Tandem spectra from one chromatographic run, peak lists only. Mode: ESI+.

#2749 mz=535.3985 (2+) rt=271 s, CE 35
126.1344:34 132.3712:28 133.0851:100 147.3262:32 147.3345:29 147.3463:38 147.3564:82 147.3647:56 147.3739:39 173.4628:83 177.1115:52 306.4594:45 307.8254:39 341.6614:49 415.7669:41 634.2742:45 695.1340:41 708.4503:46 736.3258:43 776.2773:47 843.1848:43 873.9145:44

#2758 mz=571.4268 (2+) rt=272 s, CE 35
107.5945:8 108.3857:10 108.7345:9 117.0905:15 133.0853:100 148.1089:12 151.0451:11 152.7464:11 173.4570:96 173.4662:39 177.1111:56 205.5815:11 209.5269:13 221.1372:22 317.1625:14 428.7595:16 482.5188:13 523.3027:17 563.4133:28 713.2802:15 905.6880:17 1053.8208:19

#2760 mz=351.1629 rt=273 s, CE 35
69.9993:10 83.0107:8 95.9009:8 109.0899:8 114.1461:8 229.7444:9 273.2610:8 293.1204:12 351.1631:100

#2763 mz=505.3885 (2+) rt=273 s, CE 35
101.2746:10 133.0852:100 133.9724:14 173.4566:36 173.4650:30 177.1113:70 198.4525:14 199.1245:20 208.1837:16 221.1367:29 253.4058:17 260.9368:16 280.2347:17 282.2855:18 285.3988:18 362.2211:38 474.9901:17 503.3098:19 591.3555:20 592.3595:26 667.4775:18 785.7535:21

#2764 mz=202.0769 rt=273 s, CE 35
100.0753:4 102.0908:4 123.1115:2 202.0768:100

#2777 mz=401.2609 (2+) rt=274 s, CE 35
89.0592:7 103.2054:4 110.0862:5 110.1841:5 110.6419:6 115.6294:5 120.9759:5 133.0853:9 140.6068:6 156.4434:6 173.4613:100 191.6893:8 234.8938:8 264.0920:8 287.7140:7 300.4827:7 335.6046:7 389.2333:7 427.7915:9

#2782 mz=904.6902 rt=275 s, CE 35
114.8532:49 133.0852:100 153.9277:59 157.1960:66 238.9452:76 249.8381:90 316.0350:99 387.7132:84 491.8839:93 597.1444:80 618.0841:87 694.2899:76

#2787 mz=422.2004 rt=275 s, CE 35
98.8685:6 107.0447:7 108.0176:6 116.9241:6 306.1419:7 422.2003:100

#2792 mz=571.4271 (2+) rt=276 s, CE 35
117.0907:11 132.6021:11 133.0853:100 134.0887:15 151.4893:12 168.7524:11 173.4615:44 175.9618:13 177.1112:42 195.8856:13 199.0814:13 234.1634:12 262.9510:14 371.2285:16 419.2547:14 448.9823:16 458.6535:14 511.5488:15 741.4686:16 821.7587:16 831.3663:14 1054.5033:17

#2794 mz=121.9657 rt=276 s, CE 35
80.0490:100 99.8797:87

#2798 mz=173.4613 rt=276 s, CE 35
55.6654:14 57.7097:17 58.6804:18 84.2137:17 159.6920:17 173.4613:100

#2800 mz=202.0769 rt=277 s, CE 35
68.1040:3 95.5008:3 102.4798:3 103.6332:3 109.6061:3 169.7976:3 173.4564:6 173.4654:6 202.0767:100

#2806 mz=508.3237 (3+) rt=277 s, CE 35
129.1730:23 130.9898:19 133.0852:100 134.2652:21 135.2029:22 146.7289:20 147.3356:30 147.3446:29 147.3528:49 147.3620:36 147.3710:31 147.3798:31 147.3896:21 166.5571:23 173.4586:36 177.1113:61 239.1475:40 262.9423:26 491.4290:94 543.4515:30 689.7806:31 1246.2673:32

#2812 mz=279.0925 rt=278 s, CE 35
57.9282:90 58.8993:78 71.9903:100 72.8828:87 136.0262:85 145.0312:83 147.9321:90

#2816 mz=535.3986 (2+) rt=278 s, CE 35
103.6798:6 109.8696:5 123.3354:6 125.8975:6 133.0852:29 134.6711:8 136.0389:7 146.9184:8 147.6382:8 160.7837:7 161.5670:8 164.2491:8 173.4568:100 173.4664:40 177.1112:10 234.5766:9 276.9479:10 431.4759:11 453.1858:10 454.9758:9

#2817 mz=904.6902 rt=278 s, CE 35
93.8976:34 94.0600:30 97.9130:44 98.0450:31 114.0663:41 133.0852:100 139.9002:46 158.1239:53 167.9459:62 178.8546:63 182.9314:54 202.0725:64 202.7685:55 211.0445:55 255.9580:61 284.7535:63 450.8020:66 494.9765:64 496.5483:66 626.1135:77

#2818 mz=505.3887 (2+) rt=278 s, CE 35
133.0852:100 147.3354:47 147.3441:47 147.3536:68 147.3624:68 147.3724:43 147.3826:50 173.4583:87 173.4658:50 177.1115:52 219.7745:47 235.9293:57 239.3547:55 360.1298:45 362.7233:59 393.3721:44 395.3295:47 411.5656:44 452.5028:45 491.0814:50 555.9548:43 582.8212:47

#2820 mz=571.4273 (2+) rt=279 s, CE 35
117.0903:14 120.2344:10 130.2608:10 133.0852:97 134.0886:12 173.4614:100 177.1113:34 185.7351:12 199.1240:15 221.1373:16 222.1399:13 243.6528:15 293.8756:16 309.1893:12 338.3874:12 356.8833:12 428.7605:23 434.8724:13 678.7663:14 704.7548:16 756.6965:13 950.7156:19

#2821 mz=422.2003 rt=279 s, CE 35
71.0136:6 87.0437:7 126.9967:5 151.1916:5 230.2842:6 255.9653:6 281.7591:6 422.2004:100

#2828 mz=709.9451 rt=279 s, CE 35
87.0441:40 89.0598:100 133.0863:88 177.1120:28 221.1391:18 265.2620:17 407.9232:17 492.9851:18

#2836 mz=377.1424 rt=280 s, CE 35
72.0212:8 121.0333:8 193.0583:8 239.0630:24 317.1209:68 336.1156:80 363.8045:8 377.1429:100

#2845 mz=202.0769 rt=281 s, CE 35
60.9749:4 75.9865:3 152.8600:3 202.0768:100

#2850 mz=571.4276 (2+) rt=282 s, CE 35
110.3149:11 111.4477:11 113.4762:11 115.9006:15 117.0908:13 121.7840:13 131.6562:14 133.0852:93 141.5457:11 142.7403:12 173.4545:40 173.4646:100 177.1114:66 221.1376:22 243.1506:20 428.4413:15 438.5471:18 556.7294:17 775.0675:20 803.0745:18

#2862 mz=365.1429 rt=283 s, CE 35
70.0647:14 95.8725:5 97.9252:6 125.8367:7 126.0544:9 128.1251:6 161.9789:7 228.1573:6 239.1008:8 248.9853:8 322.0882:7 365.1428:100

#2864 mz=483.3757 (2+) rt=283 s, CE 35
133.0852:100 137.0480:20 147.3456:39 147.3559:37 147.3656:34 147.3747:27 147.3850:27 154.3657:27 170.3141:23 173.4605:47 177.1112:41 177.9918:29 220.3456:31 230.3357:28 283.1745:39 332.9889:26 340.2065:35 345.7623:32 649.4802:37 722.5755:28 836.2325:29 881.3857:31

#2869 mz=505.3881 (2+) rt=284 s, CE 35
102.0669:19 133.0852:100 153.2672:16 155.0986:18 173.4562:54 173.4654:39 177.1110:36 199.1238:15 206.5396:15 221.1374:33 240.2111:16 263.4979:16 305.5053:16 332.7930:16 335.4543:19 341.1450:20 353.2150:18 379.8158:17 413.4194:16 547.3307:19 635.3831:23 995.1072:19

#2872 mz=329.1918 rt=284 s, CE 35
59.0600:51 64.0832:6 69.9333:7 72.9205:6 98.9836:100 174.9907:8 180.1010:6 182.1982:6 185.8584:6 205.2196:9 232.1115:6 268.2623:14

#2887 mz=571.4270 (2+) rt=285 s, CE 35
133.0851:100 147.3454:15 147.3551:18 147.3639:22 147.3745:16 173.4583:20 177.1112:37 178.1149:15 221.1376:15 256.5634:14 294.3914:14 428.7632:23 429.4986:17 514.2262:16 563.4174:16 652.4120:20 723.4334:15 723.6007:16 898.3473:18 905.7006:16 935.4432:15 1023.6281:15

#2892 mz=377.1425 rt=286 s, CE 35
79.9635:12 239.0635:27 299.2282:12 317.1206:70 336.1152:69 377.1424:100

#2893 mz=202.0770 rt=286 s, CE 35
64.5032:3 75.4064:3 75.7257:3 77.8957:3 103.6579:3 147.3394:4 147.3481:4 147.3577:7 147.3672:6 147.3760:3 150.2828:3 160.7266:3 173.4581:5 202.0767:100

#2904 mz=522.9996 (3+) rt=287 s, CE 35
133.0851:100 134.8007:17 139.2311:16 147.8676:21 152.6126:20 173.4596:64 177.1117:60 179.5553:22 179.8500:21 184.7771:23 185.7979:25 192.5056:24 199.1249:21 221.1378:37 239.8766:26 265.1643:24 677.7668:25 706.4384:28 708.3474:24 818.0401:25

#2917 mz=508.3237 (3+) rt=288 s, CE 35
133.0851:91 147.3357:22 147.3453:31 147.3542:29 147.3638:37 147.3736:29 147.3918:24 173.4626:42 177.1108:24 250.5984:24 336.7317:27 431.9952:23 453.0790:25 481.6945:23 485.4118:24 491.4303:100 495.7262:29 592.2717:23 626.6880:25 663.2997:25 863.0442:30 1237.3784:30

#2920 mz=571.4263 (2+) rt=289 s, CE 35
116.9640:14 119.5856:14 130.7477:15 130.7529:18 133.0851:95 134.0884:16 140.4840:14 144.6511:17 165.6085:17 173.4554:89 173.4650:100 191.0444:19 206.2705:19 241.3899:19 293.3177:19 305.7582:23 343.9322:19 378.7972:21 482.2254:23 507.7142:22 540.5101:23 727.2850:28

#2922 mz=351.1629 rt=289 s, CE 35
62.0948:5 78.9739:5 87.0466:6 101.9002:7 115.0596:5 173.2029:5 184.0752:5 233.8465:5 351.1628:100

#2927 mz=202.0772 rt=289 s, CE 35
55.9199:4 55.9991:3 61.9873:3 74.0383:3 101.0081:4 202.0768:100

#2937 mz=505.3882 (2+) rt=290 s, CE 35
127.5752:12 133.0851:87 167.9297:15 170.3008:10 173.4600:100 177.1113:34 193.7778:11 197.1043:10 199.6951:11 213.3427:12 225.2531:11 244.7610:12 284.5063:10 299.0804:12 307.9283:14 315.1009:12 329.2912:13 362.2211:25 362.7223:16 521.0703:16 869.7699:13 874.9316:13

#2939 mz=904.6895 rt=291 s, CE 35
93.0197:38 105.0946:37 110.0126:48 120.8614:47 133.0850:100 136.9464:47 150.1892:60 157.9169:51 159.8355:51 186.1160:62 237.2839:56 394.3915:65 527.9269:68 661.7753:76

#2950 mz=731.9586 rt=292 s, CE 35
87.0438:26 89.0598:100 133.0861:67 169.8798:14 177.1124:18 204.7695:17 242.7261:15 243.0353:15 293.0542:13 356.3520:13 401.7576:13 443.3433:14 470.7889:12

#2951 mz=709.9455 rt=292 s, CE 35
87.0440:31 89.0598:100 133.0863:69 177.1126:41 193.1453:16 206.9158:16 216.8000:14 221.1384:26 247.8577:15 440.2115:21 472.8912:15 487.9182:19 496.2713:19 531.0447:19 609.5940:16 664.4544:25

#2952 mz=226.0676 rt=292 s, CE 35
70.0647:100 71.9171:36 96.0967:36 123.0198:38 131.8723:40 226.0679:81

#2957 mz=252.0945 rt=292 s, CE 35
85.9268:9 92.9537:9 127.0865:9 224.7711:9 252.0944:100

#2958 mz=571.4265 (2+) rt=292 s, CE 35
133.0852:100 146.5548:16 147.3445:16 147.3555:24 147.3658:22 147.3756:15 173.4566:16 173.4635:30 177.1112:25 199.1248:18 221.1373:28 386.0801:19 388.6704:16 390.8051:16 417.0011:16 563.4141:27 788.2549:16 904.8019:18 906.6971:18 916.9235:15 949.7209:17 1038.6804:15

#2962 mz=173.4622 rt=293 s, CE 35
51.6225:36 52.0329:36 81.6639:39 90.6083:42 98.1910:38 129.6442:36 136.2847:36 156.6377:36 159.3603:36 166.5777:37 173.4648:100

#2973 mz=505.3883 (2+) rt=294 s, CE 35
102.0671:7 107.8696:9 115.4990:9 116.2333:9 117.6213:8 133.0852:83 140.4457:10 147.8723:10 173.4591:100 173.4691:20 177.1115:20 199.1247:18 206.0449:15 221.1377:18 226.2926:13 271.4072:14 321.7639:14 362.2220:17 403.2112:15 484.7589:15 503.3057:20 547.3298:28

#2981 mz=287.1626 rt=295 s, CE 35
104.1064:100

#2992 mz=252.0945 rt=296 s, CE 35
77.9288:8 99.0762:8 129.1451:8 150.1588:8 234.0836:13 252.0945:100

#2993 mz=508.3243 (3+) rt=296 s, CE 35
133.0852:74 167.5673:17 173.4597:73 177.1112:52 206.0445:38 221.1374:27 239.1477:24 293.9689:20 314.9076:21 344.9015:18 491.4288:100 536.0276:18 572.8949:19 609.6894:19 637.3954:19 654.2990:26 685.7274:19 764.1691:17 880.1849:19 1349.8313:19 1357.2495:22 1454.3300:22

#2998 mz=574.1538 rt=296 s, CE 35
206.0448:100 207.0486:6 208.0404:29 208.0495:5 389.1018:33 391.0987:36 574.1553:5

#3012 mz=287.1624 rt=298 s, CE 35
104.1064:100 105.1098:7 171.1371:5

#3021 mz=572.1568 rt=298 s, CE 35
89.0592:5 133.0852:4 146.9715:6 206.0448:100 389.1013:55 572.1561:5

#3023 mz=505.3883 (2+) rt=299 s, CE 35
124.0802:15 133.0852:100 173.4552:17 173.4625:34 175.4382:15 177.1108:35 199.1247:20 206.0446:17 211.1219:13 213.5247:14 221.1375:20 230.6679:15 281.7371:15 362.2208:19 362.7227:19 370.7328:19 409.9982:15 643.4052:16 688.2611:15 689.9512:15 748.4764:20 842.2518:20

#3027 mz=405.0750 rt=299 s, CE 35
105.8544:6 107.9675:7 128.9874:6 146.9716:7 206.0449:27 222.0187:100 235.2209:7

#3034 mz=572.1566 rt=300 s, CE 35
206.0447:100 208.0406:25 217.1649:5 318.0566:5 389.1017:27 391.0977:40

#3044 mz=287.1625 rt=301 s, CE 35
104.1064:100

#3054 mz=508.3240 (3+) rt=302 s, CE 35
133.0852:100 144.4990:27 147.3401:33 147.3494:42 147.3583:72 147.3673:51 147.3775:35 147.3861:26 166.6074:34 173.4614:84 181.4038:40 190.4107:31 206.0447:61 222.4121:33 326.0693:34 339.1162:36 491.4286:83 523.2761:39 725.9203:41 762.0422:42 1152.2476:44

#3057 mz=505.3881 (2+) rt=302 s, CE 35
124.0800:14 128.6529:13 129.9283:11 133.0853:98 153.8406:12 159.0459:13 159.0745:14 173.4549:58 173.4646:100 177.1111:45 199.1245:20 221.1378:26 250.4582:18 362.2215:68 368.4821:20 403.4626:16 415.0519:16 468.5775:19 503.3055:20 547.3305:26 591.3552:24 926.6653:23

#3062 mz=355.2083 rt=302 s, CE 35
70.0647:97 103.0536:80 133.0144:76 231.9120:87 336.2490:100

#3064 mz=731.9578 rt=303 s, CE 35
87.0440:27 89.0598:100 129.8682:16 133.0863:91 144.1691:16 177.1123:35 217.1332:15 220.8312:16 647.8598:16

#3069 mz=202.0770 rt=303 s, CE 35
74.9771:3 94.8881:3 98.9469:3 114.0545:4 138.9829:4 140.0697:3 202.0767:100

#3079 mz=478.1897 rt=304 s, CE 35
100.9822:2 102.0377:2 104.0352:2 104.9172:2 131.0028:2 210.2386:2 252.7647:2 280.1257:7 313.9099:2 337.1472:2 361.1473:5 478.1891:100

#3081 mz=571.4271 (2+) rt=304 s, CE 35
118.4147:8 133.0852:100 135.4905:9 173.4570:59 173.4663:21 177.1114:34 177.6131:10 183.9768:10 199.1246:12 221.1383:12 242.5739:10 299.1865:10 305.4698:12 322.1465:12 514.2260:63 531.3050:13 574.5356:14 593.4177:11 743.4984:12 804.8178:14 936.1038:11 1081.6042:13

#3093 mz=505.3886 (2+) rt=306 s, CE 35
105.4170:12 131.3366:12 133.0852:100 145.2179:16 173.4557:77 173.4653:66 177.1113:46 197.7546:20 213.2750:20 221.1375:42 234.3490:19 243.1501:26 243.5376:21 245.5827:18 276.7589:16 306.5274:18 325.2487:16 362.2216:27 490.2680:22 591.3560:35 730.7688:18 835.0208:21

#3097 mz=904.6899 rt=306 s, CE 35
118.9651:50 133.0851:100 145.0659:51 153.9003:50 352.3342:76 381.0400:79 541.5312:76 546.9738:78

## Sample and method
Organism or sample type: Homo sapiens
MS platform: Obitrap ID-X Tribrid
Run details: material: tibial bone; method: HILIC, positive ESI, metabolomics; time: 790 days post-mortem; clinical group: deceased body donor; decomposition stage: Skeletonised
Data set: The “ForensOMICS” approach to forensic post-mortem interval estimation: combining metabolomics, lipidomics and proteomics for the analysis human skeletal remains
